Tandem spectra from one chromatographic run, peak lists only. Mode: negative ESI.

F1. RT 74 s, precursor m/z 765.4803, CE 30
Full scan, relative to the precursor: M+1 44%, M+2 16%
MINOR, ≤ 5 %:
763.470
MAJOR, > 30 %:
765.482

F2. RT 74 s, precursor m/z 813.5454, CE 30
MINOR, ≤ 5 %:
739.551 750.527 752.571 813.556
MODERATE, 5–30 %:
61.989 739.490 753.561
MAJOR, > 30 %:
765.478

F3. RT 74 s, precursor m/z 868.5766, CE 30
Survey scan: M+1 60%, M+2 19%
MINOR, ≤ 5 %:
808.636
MODERATE, 5–30 %:
89.025 570.474 794.562 794.599 813.464
MAJOR, > 30 %:
117.020 750.559 868.586

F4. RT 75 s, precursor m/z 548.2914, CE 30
MINOR, ≤ 5 %:
78.956 152.993 237.023 289.167 377.248 401.249 433.278
MODERATE, 5–30 %:
401.271 419.253
MAJOR, > 30 %:
548.296

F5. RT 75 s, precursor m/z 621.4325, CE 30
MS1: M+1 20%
MODERATE, 5–30 %:
156.062 328.236 486.225 547.324 594.348 594.391 621.426
MAJOR, > 30 %:
59.014 513.253 577.242

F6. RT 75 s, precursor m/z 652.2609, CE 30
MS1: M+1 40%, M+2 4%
MINOR, ≤ 5 %:
156.063 303.091
MODERATE, 5–30 %:
402.170 652.252
MAJOR, > 30 %:
277.123

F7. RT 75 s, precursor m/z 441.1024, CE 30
MODERATE, 5–30 %:
112.041
MAJOR, > 30 %:
59.014 124.036 194.002

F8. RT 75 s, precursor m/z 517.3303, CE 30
MODERATE, 5–30 %:
89.025 117.020 136.012 151.043 183.056 196.055 421.276
MAJOR, > 30 %:
163.018 281.240 490.314

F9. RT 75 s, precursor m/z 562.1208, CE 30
MODERATE, 5–30 %:
124.038 136.014 373.078
MAJOR, > 30 %:
136.005 163.017

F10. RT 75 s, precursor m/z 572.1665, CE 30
MODERATE, 5–30 %:
61.989 112.041 223.073 253.091 254.098 545.353 572.160
MAJOR, > 30 %:
258.059 275.199 276.204

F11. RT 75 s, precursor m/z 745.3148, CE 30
MODERATE, 5–30 %:
124.037 275.199 431.171 555.289 620.350 680.974
MAJOR, > 30 %:
156.066 281.248 509.277

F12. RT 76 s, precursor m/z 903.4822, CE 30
MODERATE, 5–30 %:
299.034 507.236 577.267 726.512 727.525 785.489
MAJOR, > 30 %:
547.219 763.473 785.445 844.537

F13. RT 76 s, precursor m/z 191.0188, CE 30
MODERATE, 5–30 %:
59.016
MAJOR, > 30 %:
71.012 99.015

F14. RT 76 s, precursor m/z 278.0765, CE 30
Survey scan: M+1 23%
MINOR, ≤ 5 %:
52.018 122.000 192.049 208.034
MODERATE, 5–30 %:
61.989 123.015 137.033
MAJOR, > 30 %:
41.999 109.040 153.030

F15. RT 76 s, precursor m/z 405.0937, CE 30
MODERATE, 5–30 %:
111.049 112.038 138.061 162.015 172.099 183.059 212.050
MAJOR, > 30 %:
89.023 166.013 216.086

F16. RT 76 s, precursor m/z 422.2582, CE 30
MINOR, ≤ 5 %:
112.043 125.021 143.050
MODERATE, 5–30 %:
89.024 124.003
MAJOR, > 30 %:
422.253

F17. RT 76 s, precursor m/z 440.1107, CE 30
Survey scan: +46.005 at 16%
MODERATE, 5–30 %:
112.038 180.024
MAJOR, > 30 %:
61.987 180.031 226.068 250.056

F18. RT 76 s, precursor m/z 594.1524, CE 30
MODERATE, 5–30 %:
172.036 196.054 196.065 291.099 405.283
MAJOR, > 30 %:
240.052 567.356

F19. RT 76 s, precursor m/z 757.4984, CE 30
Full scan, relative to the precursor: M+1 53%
MINOR, ≤ 5 %:
152.995 253.217 293.247 521.343
MODERATE, 5–30 %:
521.284
MAJOR, > 30 %:
757.505

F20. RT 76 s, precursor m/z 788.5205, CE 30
MINOR, ≤ 5 %:
738.502 750.571 750.594
MODERATE, 5–30 %:
570.481 728.542 750.543 752.579 756.511 757.515
MAJOR, > 30 %:
788.524

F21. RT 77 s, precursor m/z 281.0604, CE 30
MODERATE, 5–30 %:
124.006 133.039
MAJOR, > 30 %:
59.014 61.988 79.959 133.025 149.009 281.064

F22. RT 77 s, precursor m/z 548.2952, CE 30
MINOR, ≤ 5 %:
78.956 136.007 152.991 275.218 289.160 401.230 433.278
MODERATE, 5–30 %:
419.248 419.267
MAJOR, > 30 %:
548.298

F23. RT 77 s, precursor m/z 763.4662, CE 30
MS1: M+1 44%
MAJOR, > 30 %:
763.468

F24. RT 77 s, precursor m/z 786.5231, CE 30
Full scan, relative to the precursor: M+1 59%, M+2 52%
MINOR, ≤ 5 %:
726.548
MODERATE, 5–30 %:
750.557
MAJOR, > 30 %:
763.465 786.525

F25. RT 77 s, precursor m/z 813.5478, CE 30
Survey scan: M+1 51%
MODERATE, 5–30 %:
739.497 739.540 750.563 752.562 753.567 786.456 786.519 786.550
MAJOR, > 30 %:
61.988 813.560

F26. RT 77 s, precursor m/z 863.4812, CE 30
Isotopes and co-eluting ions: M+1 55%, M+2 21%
MINOR, ≤ 5 %:
686.512 745.608 836.579 836.606
MODERATE, 5–30 %:
836.544
MAJOR, > 30 %:
863.484

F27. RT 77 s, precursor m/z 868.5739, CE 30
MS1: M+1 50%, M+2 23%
MINOR, ≤ 5 %:
45.036 116.927 570.480 794.563
MODERATE, 5–30 %:
89.025
MAJOR, > 30 %:
117.019 750.550 868.580

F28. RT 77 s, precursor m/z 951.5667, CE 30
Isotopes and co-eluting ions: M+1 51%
MINOR, ≤ 5 %:
679.368 863.464 948.550
MODERATE, 5–30 %:
919.549
MAJOR, > 30 %:
951.578

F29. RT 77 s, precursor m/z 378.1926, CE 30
MINOR, ≤ 5 %:
78.958 124.005 135.989 190.954
MODERATE, 5–30 %:
98.027 112.039 149.034 177.028 209.059
MAJOR, > 30 %:
378.191

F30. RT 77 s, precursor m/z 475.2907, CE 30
MINOR, ≤ 5 %:
78.957 208.032 239.241
MODERATE, 5–30 %:
393.240
MAJOR, > 30 %:
448.276

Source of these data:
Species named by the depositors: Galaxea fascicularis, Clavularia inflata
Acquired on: ABI Sciex 6600 TripleTOF
Study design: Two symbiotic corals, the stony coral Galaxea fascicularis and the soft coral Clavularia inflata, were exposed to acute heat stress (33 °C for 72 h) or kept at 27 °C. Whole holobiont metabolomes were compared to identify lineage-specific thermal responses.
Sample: material: whole coral holobiont; method: HILIC, negative mode; time: 72 h; treatment: heat stress (33 °C)
Title: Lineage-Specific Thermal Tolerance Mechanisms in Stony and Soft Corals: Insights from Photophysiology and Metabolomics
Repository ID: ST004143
